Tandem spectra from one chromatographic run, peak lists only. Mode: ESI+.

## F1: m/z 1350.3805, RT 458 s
     Ion m/z    INTENSITY
    355.0701          999
    429.0880          988
    221.0836          489
    503.1067          484
    281.0504          426
    295.1021          260
    369.1210          141
    147.0666          139
    341.0184          105
     73.0477           95
    430.0904           83
    504.1068           75
    415.0377           53
    282.0506           52

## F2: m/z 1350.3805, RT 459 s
     Ion m/z    INTENSITY
    355.0701          999
    429.0884          867
    503.1097          420
    221.0852          330
    281.0517          292
    369.1221          182
    295.1040          108
    341.0171          107
    577.1230           99
    207.0311           90
    147.0650           70
    430.0900           69
     73.0462           65
    504.1096           61

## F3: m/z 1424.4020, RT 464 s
     Ion m/z    INTENSITY
    355.0703          999
    429.0876          966
    503.1070          553
    281.0514          540
    221.0845          500
    369.1223          331
    295.1029          302
    341.0174          197
    415.0368          109
    207.0311           91
    430.0897           81
    504.1129           77
    147.0647           70
    577.1260           65

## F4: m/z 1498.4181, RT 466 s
     Ion m/z    INTENSITY
    355.0695          999
    429.0891          643
    221.0842          580
    503.1070          445
    281.0509          384
    295.1004          249
    369.1217          169
     73.0468           99
    147.0658           98
    430.0889           77
    443.1447           73
    207.0323           64
    341.0157           59
    577.1271           45

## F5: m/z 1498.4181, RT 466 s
     Ion m/z    INTENSITY
    355.0699          999
    221.0834          826
    429.0893          760
    281.0508          669
    295.1042          580
    503.1087          578
    356.0718          160
    369.1202          145
    577.1168           86
    725.1579           85
    514.2359           63
    341.0178           62

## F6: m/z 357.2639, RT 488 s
     Ion m/z    INTENSITY
    357.2597          999
     87.0450          195

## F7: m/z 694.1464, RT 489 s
     Ion m/z    INTENSITY
    694.1432          999
    600.0952          111
    600.1452           83
    117.0898           46
    283.2613           32
    553.2270           27

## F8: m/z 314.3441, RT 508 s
     Ion m/z    INTENSITY
    314.3405          999
    187.1091           64

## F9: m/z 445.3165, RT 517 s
     Ion m/z    INTENSITY
    445.3138          999
    103.0396          137

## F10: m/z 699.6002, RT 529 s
     Ion m/z    INTENSITY
    699.5964          999
    143.0172          202
    429.3083          179
     98.1026          143
    357.2804          127
    123.0091          103
     73.0281          103
     97.1021           96
    104.9992           94
    537.4800           59
    628.3204           36
    681.6541           32

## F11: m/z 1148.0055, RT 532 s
     Ion m/z    INTENSITY
   1147.9980          999
    165.0912          699
    149.1319           77
    282.0500           41
    179.1067           40
    205.1201           38

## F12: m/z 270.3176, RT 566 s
     Ion m/z    INTENSITY
    270.3155          999
    270.7022           31

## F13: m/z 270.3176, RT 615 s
     Ion m/z    INTENSITY
    270.3156          999
    140.1437          135

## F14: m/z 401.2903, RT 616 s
     Ion m/z    INTENSITY
    401.2870          999
    162.9851           27

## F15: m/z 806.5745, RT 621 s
     Ion m/z    INTENSITY
    806.5684          999
    184.0731          363

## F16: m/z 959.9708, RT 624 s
     Ion m/z    INTENSITY
    959.9611          999
    924.7222          291
    298.3436          204

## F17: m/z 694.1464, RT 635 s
     Ion m/z    INTENSITY
    694.1415          999
     73.0669          119
    506.0521           64
    600.0997           47

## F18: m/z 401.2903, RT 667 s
     Ion m/z    INTENSITY
    401.2855          999
    339.3197          176

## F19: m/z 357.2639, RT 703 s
     Ion m/z    INTENSITY
    357.2591          999
    357.1417           41

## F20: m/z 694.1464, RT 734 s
     Ion m/z    INTENSITY
    694.1402          999
    600.1003          145
    213.0554           85

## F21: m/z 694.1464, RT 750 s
     Ion m/z    INTENSITY
    694.1402          999
    600.0993          109
    523.3566           25

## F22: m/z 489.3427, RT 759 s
     Ion m/z    INTENSITY
    489.3396          999
    455.3408          113

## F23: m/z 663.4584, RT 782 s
     Ion m/z    INTENSITY
    551.3282          999
    607.3950          596
    663.4579          503
    495.2696          157
    609.7900           46

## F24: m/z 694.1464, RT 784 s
     Ion m/z    INTENSITY
    694.1450          999
    506.0637          116
    678.5258           74
    684.9257           53
    634.4376           43
    294.9499           42

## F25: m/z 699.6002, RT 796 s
     Ion m/z    INTENSITY
    699.5925          999
    105.0001          360
    357.2790          129
     71.0882          123
     97.1005          104
     62.9910           91
    107.0158           81
    311.2892           60
     89.0041           58
    429.2988           57
    695.7894           27
    682.5424           21
    173.1001           18

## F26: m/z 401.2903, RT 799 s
     Ion m/z    INTENSITY
    401.2870          999
    148.9524           45

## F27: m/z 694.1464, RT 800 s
     Ion m/z    INTENSITY
    694.1387          999
    600.0922          110
    265.2499           38

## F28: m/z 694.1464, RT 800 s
     Ion m/z    INTENSITY
    694.1415          999
    298.3445          181
    658.5104           51
    631.3002           26

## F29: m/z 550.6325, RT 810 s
     Ion m/z    INTENSITY
    550.6288          999
    265.1096          171
    173.1530           55

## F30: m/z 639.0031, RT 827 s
     Ion m/z    INTENSITY
    228.9829          999
    268.9990          294
    392.9899          152
     64.9771          147
    186.9951          138
    474.9945          107
    270.0034           85
    104.9908           67
    393.9940           58
    432.9987           54

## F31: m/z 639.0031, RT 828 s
     Ion m/z    INTENSITY
    392.9890          999
    228.9836          580
    474.9907          506
    270.0008          319
    268.9997          285
    433.0073          177
    351.0005          124
    435.0085          120
    556.9988          111
    104.9935           92
    515.0105           79
    516.0144           67
    639.0029           58
    271.0045           54

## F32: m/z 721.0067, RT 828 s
     Ion m/z    INTENSITY
    228.9830          999
    268.9983          456
    392.9883          376
    186.9953          242
    433.0040          173
    474.9916          140
     64.9777           81
    270.0001           79
    434.0058           55

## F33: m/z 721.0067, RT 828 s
     Ion m/z    INTENSITY
    268.9968          999
    392.9902          945
    228.9815          874
    556.9956          751
    474.9944          727
    638.9970          457
    515.0073          443
    434.0079          409
    433.0045          328
    679.0165          200
    435.0110          193
    516.0068          192
    680.0256          137
    721.0117          136

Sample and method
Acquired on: 6560 Q-TOF LC/MS
Preparation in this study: Lipid extraction of zebrafish liver; LC-MS/MS on an Agilent 6560 ion mobility Q-TOF, MS2 acquisition of pooled QC samples.
Study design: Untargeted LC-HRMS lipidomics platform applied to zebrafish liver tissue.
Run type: pooled QC
Title: Lipidomics of zebrafish liver tissues
Tags: lipidomics
Repository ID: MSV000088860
